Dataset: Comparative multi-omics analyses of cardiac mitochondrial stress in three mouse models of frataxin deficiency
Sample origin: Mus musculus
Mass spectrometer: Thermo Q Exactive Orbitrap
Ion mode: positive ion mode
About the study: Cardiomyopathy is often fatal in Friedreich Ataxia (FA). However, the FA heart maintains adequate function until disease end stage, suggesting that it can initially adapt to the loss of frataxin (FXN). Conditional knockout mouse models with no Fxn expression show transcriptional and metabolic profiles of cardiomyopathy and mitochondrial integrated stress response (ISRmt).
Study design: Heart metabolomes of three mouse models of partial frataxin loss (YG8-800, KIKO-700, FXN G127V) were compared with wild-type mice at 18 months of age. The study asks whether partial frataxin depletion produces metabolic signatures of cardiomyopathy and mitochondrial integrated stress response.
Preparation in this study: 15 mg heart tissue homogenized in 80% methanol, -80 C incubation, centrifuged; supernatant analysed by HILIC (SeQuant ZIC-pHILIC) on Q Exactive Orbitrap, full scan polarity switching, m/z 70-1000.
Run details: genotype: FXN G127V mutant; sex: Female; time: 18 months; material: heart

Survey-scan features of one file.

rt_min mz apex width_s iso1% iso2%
8.87 200.069 1.5e5 10 - -
8.87 302.110 1.1e5 15 - -
8.87 280.982 8.9e4 5 - -
8.87 345.070 4.0e4 13 - -
8.89 307.223 1.2e5 6 - -
8.91 263.233 4.2e5 9 20 -
8.91 162.126 3.4e5 21 - -
8.91 144.066 1.7e5 18 - -
8.91 165.120 1.6e5 20 - -
8.91 160.146 1.6e5 15 - -
8.91 173.092 1.0e5 18 - -
8.93 323.088 1.6e5 17 - -
8.93 163.141 4.9e4 15 - -
8.95 136.076 3.3e5 20 - -
8.95 243.184 2.9e5 6 - -
8.95 233.167 2.7e5 6 - -
8.95 422.180 1.8e5 12 - -
8.95 84.044 1.4e5 7 - -
8.95 212.128 1.4e5 11 - -
8.95 162.166 1.3e5 20 - -
8.95 122.115 1.3e5 17 - -
8.95 103.039 1.2e5 12 - -
8.95 245.181 1.1e5 5 - -
8.95 327.143 9.8e4 16 - -
8.95 246.100 3.5e4 11 - -
8.97 344.098 2.8e5 23 - -
8.97 162.128 1.8e5 17 - -
8.97 122.070 1.6e5 7 - -
8.97 98.060 3.7e4 50 - -
8.99 342.127 2.9e5 20 - -
8.99 341.102 2.1e5 12 - -
8.99 439.091 2.1e5 17 - -
8.99 446.198 1.8e5 13 - -
8.99 305.027 1.6e5 27 - -
8.99 324.034 1.1e5 5 - -
8.99 283.058 1.0e5 7 - -
8.99 247.096 6.3e4 16 - -
8.99 165.047 6.2e4 7 - -
8.99 610.185 5.6e4 48 - -
8.99 201.087 4.3e4 9 - -
8.99 423.103 4.3e4 9 - -
8.99 232.170 3.7e4 15 - -
9.01 122.098 2.7e5 15 - -
9.01 165.054 2.4e5 21 - -
9.01 242.081 8.5e4 9 - -
9.01 379.080 8.5e4 11 - -
9.01 347.106 3.7e4 11 - -
9.03 116.144 1.4e5 62 - -
9.03 326.148 1.4e5 18 - -
9.03 162.134 1.3e5 9 - -
9.03 201.055 1.0e5 10 - -
9.03 384.055 8.9e4 21 - -
9.03 378.039 6.3e4 17 - -
9.03 299.990 4.9e4 12 - -
9.03 224.042 4.2e4 14 - -
9.03 411.095 3.9e4 15 - -
9.05 264.050 3.0e5 26 - -
9.05 265.112 3.0e5 13 - -
9.05 462.176 2.6e5 13 13 -
9.05 230.158 1.9e5 14 - -
9.05 139.087 1.1e5 21 - -
9.05 141.066 9.1e4 48 - -
9.05 123.044 8.8e4 15 - -
9.05 400.020 8.3e4 11 - -
9.07 273.123 3.9e5 16 - -
9.07 291.191 3.5e5 10 - -
9.07 87.044 1.2e5 5 - -
9.07 185.165 1.1e5 5 - -
9.07 363.093 1.1e5 21 - -
9.07 190.108 9.5e4 43 - -
9.07 161.071 8.7e4 45 - -
9.07 135.055 8.4e4 53 - -
9.07 684.202 8.1e4 7 - -
9.07 360.011 4.5e4 12 - -
9.07 198.168 4.2e4 47 - -
9.09 148.078 4.0e5 22 - -
9.09 304.176 1.7e5 12 - -
9.09 73.052 1.7e5 13 - -
9.09 267.114 1.5e5 12 - -
9.09 176.092 1.1e5 50 - -
9.09 225.030 1.1e5 14 - -
9.09 149.071 1.1e5 48 - -
9.09 114.068 1.1e5 11 - -
9.09 568.421 9.3e4 17 - -
9.09 168.123 8.2e4 5 - -
9.09 297.991 4.4e4 6 - -
9.09 342.033 3.5e4 6 - -
9.11 280.070 4.0e5 18 - -
9.11 319.076 2.5e5 15 - -
9.11 161.092 2.5e5 10 - -
9.11 129.066 2.3e5 12 - -
9.11 278.008 1.8e5 25 - -
9.11 499.112 1.6e5 22 - -
9.11 272.126 1.3e5 15 - -
9.11 144.982 1.3e5 48 - -
9.11 460.042 1.3e5 14 - -
9.11 110.060 1.2e5 50 - -
9.11 384.043 1.1e5 15 - -
9.11 244.094 1.1e5 9 - -
9.11 407.101 1.1e5 11 - -
9.11 369.154 1.1e5 11 - -
9.11 126.066 1.1e5 50 - -
9.11 280.005 9.2e4 11 - -
9.11 404.119 8.3e4 17 - -
9.11 303.056 8.2e4 16 - -
9.11 183.025 8.2e4 26 - -
9.11 157.134 8.0e4 42 - -
9.11 164.071 7.9e4 30 - -
9.11 483.135 7.5e4 18 - -
9.11 343.066 4.3e4 19 - -
9.11 178.123 3.6e4 45 - -
9.13 154.005 2.7e5 22 - -
9.13 207.078 2.1e5 34 - -
9.13 423.115 1.6e5 15 - -
9.13 276.155 1.4e5 11 - -
9.13 244.129 1.3e5 9 - -
9.13 379.069 9.6e4 20 - -
9.13 322.161 7.0e4 11 - -
9.13 140.037 6.9e4 11 - -
9.13 155.118 5.9e4 9 - -
9.15 158.165 2.8e5 44 - -
9.15 227.055 1.3e5 11 - -
9.15 227.223 1.3e5 32 - -
9.15 125.107 1.3e5 60 - -
9.15 179.064 1.2e5 26 - -
9.15 128.107 1.1e5 31 - -
9.15 251.185 9.6e4 69 - -
9.15 172.170 9.2e4 19 - -
9.15 263.055 9.1e4 9 - -
9.15 129.139 9.0e4 26 - -
9.15 98.975 8.9e4 29 - -
9.15 213.160 8.6e4 22 - -
9.15 177.066 8.3e4 7 - -
9.15 80.049 7.3e4 26 - -
9.15 248.036 6.8e4 21 - -
9.15 315.158 6.6e4 10 - -
9.15 760.221 6.3e4 11 - -
9.15 145.097 6.2e4 41 - -
9.15 201.124 6.2e4 19 - -
9.15 156.138 5.8e4 42 - -
9.15 144.048 5.0e4 25 - -
9.15 368.065 3.2e4 9 - -
9.15 270.049 3.1e4 9 - -
9.15 373.322 3.0e4 17 - -
9.17 215.223 3.5e5 45 18 -
9.17 139.050 3.1e5 17 - -
9.17 194.085 2.3e5 11 19 -
9.17 164.067 1.4e5 28 - -
9.17 260.124 1.4e5 10 - -
9.17 122.110 1.3e5 10 - -
9.17 122.106 1.1e5 9 - -
9.17 190.050 1.0e5 7 - -
9.17 270.148 9.8e4 10 - -
9.17 169.080 9.6e4 56 - -
9.17 200.059 9.6e4 11 - -
9.17 149.060 9.5e4 49 - -
9.17 230.114 7.6e4 9 - -
9.17 286.075 7.5e4 20 - -
9.17 444.064 7.3e4 17 - -
9.17 179.054 6.3e4 15 - -
9.17 360.075 5.8e4 11 - -
9.17 157.097 5.3e4 12 - -
9.17 145.134 4.2e4 36 - -
9.19 178.108 3.0e5 14 - -
9.19 203.223 2.2e5 31 - -
9.19 228.051 1.5e5 21 - -
9.19 100.112 1.3e5 43 - -
9.19 131.163 9.0e4 42 - -
9.19 122.099 9.0e4 6 - -
9.19 152.082 7.9e4 60 - -
9.19 259.013 7.5e4 22 - -
9.19 248.170 7.3e4 42 - -
9.19 255.091 6.7e4 9 - -
9.19 354.285 6.4e4 41 - -
9.19 205.127 6.4e4 39 - -
9.19 163.050 6.3e4 41 - -
9.19 327.008 6.2e4 28 - -
9.19 146.980 6.1e4 37 - -
9.19 186.088 5.7e4 26 - -
9.19 104.067 5.4e4 11 - -
9.19 138.092 5.3e4 33 - -
9.19 94.053 4.6e4 42 - -
9.19 244.112 3.1e4 9 - -
9.21 157.061 2.2e5 14 - -
9.21 439.147 1.9e5 12 - -
9.21 151.087 1.0e5 48 - -
9.21 340.054 9.4e4 10 - -
9.21 171.138 8.1e4 24 - -
9.21 329.006 7.9e4 37 - -
9.21 225.196 6.5e4 14 - -
9.21 117.102 6.2e4 55 - -
9.21 218.103 6.2e4 85 - -
9.21 301.101 5.9e4 12 - -
9.21 286.026 5.8e4 10 - -
9.21 193.144 5.3e4 36 - -
9.21 158.013 5.3e4 36 - -
9.21 288.144 5.1e4 9 - -
9.21 181.015 4.7e4 37 - -
9.21 223.052 4.6e4 21 - -
9.21 239.128 4.5e4 13 - -
9.21 391.124 4.3e4 10 - -
9.21 403.050 3.9e4 5 - -
9.21 420.332 3.8e4 34 - -
9.21 164.082 3.8e4 14 - -
9.23 160.097 1.4e5 14 - -
9.23 203.103 1.2e5 14 - -
9.23 226.048 8.6e4 37 - -
9.23 324.077 8.3e4 14 - -
9.23 159.158 7.9e4 27 - -
9.23 170.970 7.0e4 11 - -
9.23 241.227 6.6e4 54 - -
9.23 146.019 4.8e4 34 - -
9.23 134.071 4.7e4 33 - -
9.23 201.027 4.4e4 24 - -
9.23 147.092 4.3e4 29 - -
9.23 150.091 3.9e4 36 - -
9.23 163.075 3.8e4 31 - -
9.23 168.052 3.6e4 23 - -
9.23 191.164 3.5e4 13 - -
9.23 172.119 3.3e4 32 - -
9.26 302.095 1.7e5 14 - -
9.26 188.128 1.6e5 18 - -
9.26 318.072 1.2e5 13 - -
9.26 230.140 1.0e5 41 - -
9.26 207.081 7.7e4 37 - -
9.26 226.073 6.7e4 8 - -
9.26 100.039 5.4e4 40 - -
9.26 417.150 5.4e4 20 - -
9.26 378.093 4.5e4 10 - -
9.26 241.155 3.9e4 36 - -
9.26 264.093 3.7e4 15 - -
9.28 122.110 7.4e4 6 - -
9.28 759.223 5.9e4 49 - -
9.28 182.026 5.9e4 33 - -
9.28 400.075 5.5e4 11 - -
9.28 423.169 5.1e4 8 - -
9.28 277.089 4.7e4 13 - -
9.28 84.057 3.9e4 47 - -
9.28 122.047 3.7e4 18 - -
9.28 117.074 3.6e4 45 - -
9.28 203.126 3.2e4 33 - -
9.28 127.062 3.2e4 27 - -
9.30 147.077 8.8e4 33 - -
9.30 84.081 8.3e4 45 - -
9.30 334.128 3.9e4 9 - -
9.30 181.097 3.3e4 41 - -
9.32 197.090 1.1e5 13 - -
9.32 376.031 6.1e4 15 - -
9.32 162.088 5.4e4 15 - -
9.32 182.093 4.3e4 24 - -
9.32 168.066 4.2e4 45 - -
9.32 180.102 3.9e4 32 - -
9.32 181.036 3.5e4 22 - -
9.32 155.045 3.1e4 32 - -
9.34 255.155 2.6e5 16 9 -
9.34 203.015 1.5e5 20 - -
9.34 140.071 4.1e4 28 - -
9.34 142.086 4.0e4 41 - -
9.34 111.092 4.0e4 43 - -
9.34 165.102 3.3e4 31 - -
9.34 218.034 3.2e4 29 - -
9.34 75.055 2.9e4 33 - -
9.36 298.046 1.6e5 15 - -
9.36 277.137 8.9e4 14 - -
9.36 279.001 6.8e4 15 - -
9.36 178.135 4.4e4 10 - -
9.36 158.118 4.4e4 34 - -
9.36 240.066 4.1e4 48 - -
9.36 108.081 4.0e4 39 - -
9.36 254.997 3.3e4 24 - -
9.36 257.019 3.1e4 8 - -
9.36 114.062 3.0e4 24 - -
9.36 156.066 3.0e4 29 - -
9.36 169.076 2.9e4 18 - -
9.38 205.068 1.8e5 15 - -
9.38 192.087 1.4e5 14 - -
9.38 282.068 1.0e5 14 - -
9.38 164.136 4.3e4 38 - -
9.38 304.050 3.0e4 12 - -
9.40 103.087 8.0e4 36 - -
9.40 163.087 3.7e4 34 - -
9.40 287.059 3.2e4 12 - -
9.40 114.070 2.9e4 18 - -
9.40 160.181 2.9e4 15 - -
9.42 109.076 2.2e5 28 - -
9.42 174.113 1.4e5 15 - -
9.42 177.125 8.9e4 11 - -
9.42 116.107 8.5e4 43 - -
9.42 150.113 5.4e4 26 - -
9.42 134.118 4.7e4 23 - -
9.42 179.082 3.4e4 27 - -
9.42 193.002 3.2e4 22 - -
9.42 199.108 3.2e4 32 - -
9.45 204.123 4.1e5 48 - -
9.45 258.110 3.2e5 14 10 -
9.45 122.078 1.7e5 9 - -
9.45 117.066 1.1e5 26 - -
9.45 112.087 5.7e4 29 - -
9.45 265.077 5.0e4 14 - -
9.45 280.092 4.2e4 10 - -
9.45 320.028 3.7e4 12 - -
9.45 153.139 3.6e4 28 - -
9.45 191.103 3.4e4 9 - -
9.45 361.005 3.3e4 18 - -
9.45 422.159 3.2e4 19 - -
9.47 306.116 1.3e5 19 - -
9.47 322.161 1.0e5 13 - -
9.47 285.137 8.3e4 17 - -
9.47 281.055 6.3e4 17 - -
9.47 170.048 5.1e4 14 - -
9.47 89.115 4.9e4 36 - -
9.47 303.036 3.2e4 12 - -
9.49 385.129 1.3e5 14 - -
9.49 206.028 1.3e5 31 - -
9.49 239.019 6.1e4 27 - -
9.49 231.098 3.9e4 15 - -
9.49 173.129 2.8e4 18 - -
9.51 128.953 1.2e5 36 - -
9.51 247.004 1.1e5 40 - -
9.51 133.105 5.5e4 29 - -
9.51 169.097 5.2e4 38 - -
9.51 180.978 4.6e4 31 - -
9.51 297.007 4.2e4 29 - -
9.51 364.017 3.4e4 22 - -
9.51 239.128 3.1e4 19 - -
9.51 75.100 3.0e4 26 - -
9.53 124.087 4.0e5 34 - -
9.53 88.076 1.7e5 63 - -
9.53 262.982 1.2e5 31 - -
9.53 203.139 8.8e4 17 - -
9.53 245.150 7.2e4 18 - -
9.53 288.192 6.7e4 13 - -
9.53 281.030 6.1e4 31 - -
9.53 318.155 5.2e4 10 - -
9.53 245.075 4.0e4 14 - -
9.53 304.008 3.4e4 21 - -
9.53 308.091 3.2e4 26 - -
9.53 205.026 3.0e4 8 - -
9.53 270.148 2.9e4 13 - -
9.53 164.082 2.9e4 15 - -
9.53 177.087 2.8e4 10 - -
9.55 206.102 8.4e4 12 - -
9.55 227.007 6.4e4 12 - -
9.57 183.044 3.7e5 13 - -
9.57 107.967 4.5e4 42 - -
9.57 128.082 3.7e4 27 - -
9.57 180.066 3.1e4 41 - -
9.57 184.003 2.8e4 13 - -
9.60 276.144 1.3e5 12 - -
9.60 210.017 1.0e5 12 - -
9.60 126.022 8.5e4 18 - -
9.60 162.076 8.3e4 15 - -
9.60 253.148 6.4e4 14 - -
9.60 155.129 5.4e4 20 - -
9.60 179.995 4.3e4 24 - -
9.60 276.033 3.9e4 9 - -
9.60 245.027 3.9e4 8 - -
9.60 199.072 3.4e4 6 - -
9.60 286.003 3.3e4 5 - -
9.60 114.071 2.9e4 17 - -
9.60 202.108 2.9e4 33 - -
9.60 170.081 2.9e4 28 - -
9.62 120.056 6.7e4 39 - -
9.62 174.088 3.6e4 10 - -
9.62 270.026 3.2e4 8 - -
9.62 238.987 2.8e4 17 - -
9.64 254.081 3.3e5 12 - -
9.64 188.035 2.1e5 10 - -
9.64 219.041 1.6e5 12 - -
9.64 290.160 1.3e5 10 - -
9.64 264.133 8.2e4 10 - -
9.64 149.027 8.0e4 12 - -
9.64 241.023 6.8e4 9 - -
9.64 154.086 5.5e4 23 - -
9.64 250.051 5.4e4 15 - -
9.64 237.054 4.7e4 9 - -
9.64 286.053 3.4e4 10 - -
9.64 318.133 3.3e4 9 - -
9.64 236.070 3.3e4 10 - -
9.64 240.160 2.9e4 19 - -
9.66 171.113 3.7e5 47 - -
9.66 168.077 2.4e5 37 - -
9.66 148.097 2.1e5 15 - -
9.66 276.063 9.2e4 9 - -
9.66 131.118 7.5e4 36 - -
9.66 99.055 7.1e4 50 - -
9.66 165.114 5.9e4 36 - -
9.66 138.022 5.0e4 10 - -
9.66 247.140 3.6e4 9 - -
9.66 263.074 3.1e4 10 - -
9.68 210.097 3.4e5 11 - -
9.68 808.148 1.3e5 10 34 -
9.68 263.061 1.2e5 10 - -
9.68 273.108 1.1e5 9 - -
9.68 320.066 1.0e5 9 - -
9.68 279.039 8.4e4 10 - -
9.68 198.089 8.0e4 11 - -
9.68 227.061 5.1e4 34 - -
9.68 824.112 4.4e4 10 - -
9.68 229.118 3.5e4 32 - -
